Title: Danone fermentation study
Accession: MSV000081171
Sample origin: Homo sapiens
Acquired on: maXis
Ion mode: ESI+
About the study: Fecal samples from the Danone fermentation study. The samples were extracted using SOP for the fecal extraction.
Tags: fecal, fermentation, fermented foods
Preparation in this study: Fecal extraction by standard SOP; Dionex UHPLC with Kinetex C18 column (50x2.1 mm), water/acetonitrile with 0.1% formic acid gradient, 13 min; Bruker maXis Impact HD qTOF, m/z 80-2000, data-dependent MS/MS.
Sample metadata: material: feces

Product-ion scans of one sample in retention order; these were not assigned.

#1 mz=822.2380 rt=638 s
#m/z (Th);Rel. Int.
158.963;8.8
226.950;28.5
261.049;7.5
265.963;6.5
298.987;6.8
309.141;7.8
359.202;7.3
430.920;9.9
482.953;6.5
669.365;6.8
744.742;6.2
787.066;6.0
802.882;48.8
803.218;78.0
803.549;43.8
803.638;7.5
803.887;24.3
814.226;6.3
818.623;6.2
820.160;6.2
820.546;13.1
822.230;100.0

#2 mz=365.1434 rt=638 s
#m/z (Th);Rel. Int.
90.977;91.1
91.977;6.8
158.963;92.4
159.969;3.1
160.882;3.1
162.991;3.4
163.078;4.5
195.219;5.2
226.952;100.0
227.955;8.4
230.981;3.4
243.107;7.8
246.120;3.8
301.223;3.1
324.992;3.1
347.131;4.4
355.380;3.8
363.197;4.2
363.246;4.2

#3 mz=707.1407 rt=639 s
#m/z (Th);Rel. Int.
117.092;21.6
158.964;17.6
186.120;15.8
226.952;45.1
305.878;17.8
325.218;18.8
365.132;55.6
409.269;16.4
467.311;18.4
505.337;24.3
621.431;22.4
704.481;60.2
704.852;33.6
704.964;32.3
705.002;20.6
705.175;20.8
705.407;23.8
705.465;100.0
705.566;16.6
705.624;18.0

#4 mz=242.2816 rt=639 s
#m/z (Th);Rel. Int.
85.102;9.1
87.101;2.0
165.007;3.0
174.017;1.8
240.194;2.9
242.283;100.0

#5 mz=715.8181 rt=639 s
#m/z (Th);Rel. Int.
157.102;10.0
158.967;16.0
226.952;66.6
314.947;9.7
348.905;8.3
362.915;10.0
430.905;10.9
440.949;10.6
447.898;11.7
467.303;11.4
493.323;9.1
619.420;9.1
647.568;17.4
650.421;11.1
679.456;8.3
696.954;8.6
712.963;19.4
713.465;23.4
713.761;11.7
713.840;10.3
713.928;8.9
715.821;100.0

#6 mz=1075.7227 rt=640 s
#m/z (Th);Rel. Int.
90.976;5.8
158.966;5.1
226.952;55.1
252.874;5.2
298.974;6.4
362.928;17.5
371.238;4.9
392.941;6.3
430.906;29.2
460.870;6.2
566.888;6.8
634.897;5.6
770.857;4.9
772.883;4.8
1024.212;6.8
1047.719;12.5
1053.238;6.5
1054.219;4.8
1055.233;6.7
1073.218;5.0
1073.761;5.5
1075.725;100.0

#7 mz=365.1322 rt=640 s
#m/z (Th);Rel. Int.
83.084;0.6
90.976;14.3
91.972;0.8
92.979;0.8
108.989;0.6
158.965;20.7
161.016;0.7
162.998;1.0
176.940;0.7
176.969;0.7
203.062;0.9
226.951;21.2
227.950;1.8
243.100;1.7
252.880;1.7
255.205;0.8
288.926;1.0
311.026;0.8
319.104;0.8
363.134;0.6
363.242;1.2
365.136;100.0

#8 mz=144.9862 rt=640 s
#m/z (Th);Rel. Int.
121.966;100.0
123.964;5.1
131.961;11.3

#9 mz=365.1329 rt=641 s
#m/z (Th);Rel. Int.
90.976;12.1
92.981;0.5
153.160;0.6
158.963;12.5
184.900;0.6
226.951;15.4
227.953;1.3
228.951;0.7
243.093;2.0
295.141;0.6
301.145;0.9
313.378;0.8
360.813;0.5
361.045;0.6
363.248;2.7
365.135;100.0

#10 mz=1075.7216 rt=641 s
#m/z (Th);Rel. Int.
226.951;40.3
243.944;3.9
313.200;3.5
336.926;5.1
362.919;15.1
386.723;3.4
430.912;25.8
431.925;5.1
486.985;3.2
498.902;7.2
566.878;3.6
838.836;3.0
849.971;3.0
906.807;3.0
1047.721;4.7
1048.200;4.4
1048.715;4.2
1052.704;5.0
1053.232;7.3
1073.242;3.9
1073.746;6.7
1075.725;100.0

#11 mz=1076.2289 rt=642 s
#m/z (Th);Rel. Int.
87.041;4.5
158.963;8.2
200.951;2.7
226.952;20.8
362.935;3.5
365.131;3.0
430.915;10.4
498.898;2.8
566.885;8.6
702.881;3.1
704.863;3.7
770.856;10.0
838.820;3.1
861.613;2.7
906.813;4.3
1042.781;2.5
1047.728;7.9
1073.100;2.8
1073.250;2.6
1073.740;6.8
1074.255;4.3
1076.225;100.0

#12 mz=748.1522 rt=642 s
#m/z (Th);Rel. Int.
158.961;41.6
200.954;16.5
226.950;26.2
430.912;17.9
437.192;16.2
540.893;23.2
706.482;16.5
706.820;19.0
709.374;32.1
710.378;28.5
724.820;67.9
725.150;69.8
725.492;90.5
725.824;100.0
726.159;22.9
726.513;23.2
726.827;18.4
744.495;33.8
744.840;29.1
745.185;31.3
745.510;30.2
746.569;15.1
